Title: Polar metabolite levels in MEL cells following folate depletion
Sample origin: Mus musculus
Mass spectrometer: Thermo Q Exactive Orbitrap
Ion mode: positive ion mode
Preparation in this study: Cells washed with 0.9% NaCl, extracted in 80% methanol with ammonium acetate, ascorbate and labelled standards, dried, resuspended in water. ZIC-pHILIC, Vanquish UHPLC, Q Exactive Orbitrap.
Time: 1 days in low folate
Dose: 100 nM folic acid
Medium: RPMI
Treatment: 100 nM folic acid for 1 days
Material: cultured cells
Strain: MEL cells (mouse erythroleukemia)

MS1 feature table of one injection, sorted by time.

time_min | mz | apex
19.79 | 484.750 | 1.1e5
19.79 | 306.884 | 9.6e4
19.79 | 316.815 | 9.1e4
19.79 | 301.814 | 6.2e4
19.79 | 422.749 | 1.5e5
19.81 | 250.051 | 5.8e5
19.81 | 606.753 | 3.3e5
19.81 | 176.883 | 2.7e5
19.81 | 520.708 | 2.1e5
19.81 | 644.708 | 2.0e5
19.81 | 582.708 | 1.4e5
19.81 | 558.663 | 1.4e5
19.81 | 782.619 | 1.3e5
19.81 | 546.750 | 1.0e5
19.81 | 332.162 | 9.3e4
19.81 | 560.661 | 8.0e4
19.81 | 784.618 | 7.9e4
19.81 | 478.716 | 7.7e4
19.81 | 176.812 | 7.6e4
19.81 | 746.663 | 6.6e4
19.84 | 322.857 | 4.3e5
19.84 | 362.811 | 3.5e5
19.84 | 422.814 | 2.5e5
19.84 | 254.865 | 2.3e5
19.84 | 744.664 | 1.4e5
19.84 | 522.706 | 7.7e4
19.84 | 402.765 | 6.5e4
19.86 | 332.788 | 1.4e5
19.86 | 736.593 | 6.9e4
19.86 | 454.726 | 6.3e4
19.86 | 438.751 | 6.1e4
19.86 | 674.589 | 5.6e4
19.88 | 370.753 | 7.4e5
19.88 | 460.770 | 7.1e5
19.88 | 436.725 | 4.4e5
19.88 | 356.777 | 4.1e5
19.88 | 416.741 | 3.7e5
19.88 | 498.726 | 3.7e5
19.88 | 462.768 | 2.8e5
19.88 | 514.699 | 2.6e5
19.88 | 522.770 | 2.5e5
19.88 | 336.810 | 2.0e5
19.88 | 452.699 | 1.9e5
19.88 | 302.809 | 1.7e5
19.88 | 536.682 | 1.6e5
19.88 | 798.593 | 1.6e5
19.88 | 524.768 | 1.2e5
19.88 | 280.827 | 1.1e5
19.88 | 429.240 | 9.5e4
19.88 | 722.681 | 8.8e4
19.88 | 480.739 | 7.7e4
19.88 | 900.546 | 7.5e4
19.88 | 494.689 | 7.5e4
19.88 | 508.665 | 6.7e4
19.88 | 424.812 | 6.3e4
19.88 | 836.549 | 6.3e4
19.88 | 860.592 | 6.1e4
19.89 | 492.692 | 1.1e5
19.89 | 454.697 | 8.3e4
19.91 | 180.871 | 8.3e5
19.91 | 438.788 | 6.3e5
19.91 | 622.726 | 6.3e5
19.91 | 638.700 | 5.7e5
19.91 | 660.682 | 4.6e5
19.91 | 560.726 | 4.5e5
19.91 | 576.700 | 3.5e5
19.91 | 538.744 | 3.0e5
19.91 | 640.698 | 2.9e5
19.91 | 676.655 | 2.6e5
19.91 | 624.724 | 2.5e5
19.91 | 198.899 | 2.2e5
19.91 | 760.637 | 2.1e5
19.91 | 318.783 | 2.0e5
19.91 | 578.698 | 1.9e5
19.91 | 598.681 | 1.9e5
19.91 | 238.875 | 1.8e5
19.91 | 678.653 | 1.6e5
19.91 | 250.843 | 1.6e5
19.91 | 614.655 | 1.5e5
19.91 | 540.743 | 1.5e5
19.91 | 160.895 | 1.4e5
19.91 | 698.637 | 1.4e5
19.91 | 574.636 | 1.3e5
19.91 | 776.611 | 1.2e5
19.91 | 762.636 | 1.2e5
19.91 | 160.909 | 1.2e5
19.91 | 778.610 | 1.1e5
19.91 | 682.663 | 1.0e5
19.91 | 552.656 | 1.0e5
19.91 | 636.637 | 1.0e5
19.91 | 700.636 | 1.0e5
19.91 | 538.680 | 9.8e4
19.91 | 324.855 | 9.6e4
19.91 | 800.592 | 8.8e4
19.91 | 714.611 | 8.6e4
19.91 | 600.679 | 8.5e4
19.91 | 642.698 | 7.9e4
19.91 | 680.655 | 7.7e4
19.91 | 898.550 | 7.5e4
19.91 | 280.844 | 7.3e4
19.91 | 664.680 | 7.0e4
19.91 | 256.863 | 6.9e4
19.91 | 576.635 | 6.7e4
19.91 | 554.653 | 6.5e4
19.91 | 372.751 | 2.8e5
19.91 | 438.723 | 1.5e5
19.91 | 374.749 | 5.6e4
19.93 | 616.653 | 1.1e5
19.93 | 380.783 | 1.0e5
19.93 | 250.891 | 9.9e4
19.93 | 220.864 | 9.2e4
19.93 | 738.655 | 9.2e4
19.93 | 418.756 | 9.1e4
19.93 | 590.610 | 7.0e4
19.93 | 178.865 | 6.7e4
19.93 | 98.926 | 6.1e4
19.93 | 684.662 | 6.0e4
19.96 | 184.073 | 8.3e4
19.96 | 277.094 | 7.9e4
19.96 | 234.865 | 7.5e4
19.96 | 94.933 | 6.2e4
19.98 | 102.055 | 3.1e5
19.98 | 88.076 | 2.5e5
19.98 | 90.091 | 1.7e5
19.98 | 84.044 | 1.4e5
19.98 | 112.931 | 6.7e4
19.98 | 83.060 | 6.7e4
19.99 | 250.051 | 6.0e5
20.01 | 254.865 | 2.7e5
20.03 | 113.107 | 4.7e5
20.03 | 172.919 | 2.6e5
20.03 | 194.877 | 2.2e5
20.03 | 156.945 | 8.7e4
20.03 | 232.040 | 8.5e4
20.06 | 291.640 | 1.5e5
20.08 | 75.100 | 2.4e5
20.10 | 176.884 | 1.7e5
20.13 | 152.920 | 6.5e4
20.18 | 243.980 | 1.5e5
20.20 | 156.042 | 8.8e4
20.40 | 97.991 | 2.2e5
20.40 | 123.040 | 2.2e5
20.43 | 322.832 | 8.3e4
20.53 | 266.865 | 1.8e5
20.58 | 89.107 | 6.4e5
20.58 | 104.071 | 1.3e5
20.58 | 87.092 | 9.6e4
20.58 | 257.153 | 7.7e4
20.58 | 117.139 | 5.7e4
20.60 | 306.858 | 7.7e4
20.63 | 250.891 | 1.1e5
20.73 | 85.076 | 7.2e4
